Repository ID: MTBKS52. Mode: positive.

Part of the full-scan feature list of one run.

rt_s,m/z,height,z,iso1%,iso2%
3,100.932,5.1e0,-,-,-
4,135.948,1.3e1,-,-,-
5,141.004,7.1e0,-,-,-
5,193.933,4.1e0,-,-,-
5,176.974,2.0e0,-,-,-
5,112.964,1.0e1,-,-,-
6,118.945,1.0e1,-,-,-
7,281.041,6.1e0,-,-,-
8,114.073,1.0e1,-,-,-
8,101.963,3.3e0,-,-,-
8,155.006,8.3e0,-,-,-
9,112.952,1.4e1,-,-,-
9,139.016,8.1e0,-,-,-
9,130.968,4.7e1,-,-,-
9,102.094,6.9e0,-,-,-
10,142.964,1.4e1,-,-,-
11,236.931,4.1e0,-,-,-
12,182.968,1.4e1,-,-,-
12,111.985,4.1e0,-,-,-
14,106.996,3.0e0,-,-,-
14,186.961,2.8e1,-,-,-
14,102.018,3.0e0,-,-,-
15,141.001,3.0e0,-,-,-
15,117.935,2.1e1,-,-,-
15,139.029,1.1e1,-,-,-
15,107.953,1.0e1,-,-,-
15,109.968,2.0e0,-,-,-
16,129.056,3.0e0,-,-,-
16,140.963,6.0e0,-,-,-
17,130.970,5.2e1,-,-,-
17,118.946,1.4e1,-,-,-
17,151.038,2.0e0,-,-,-
18,102.096,9.1e0,-,-,-
18,143.964,1.9e1,-,-,-
18,182.963,6.4e0,-,-,-
19,131.960,4.1e0,-,-,-
21,146.949,5.1e0,-,-,-
21,163.125,3.2e0,-,-,-
22,118.943,1.2e1,-,-,-
22,159.960,9.1e0,-,-,-
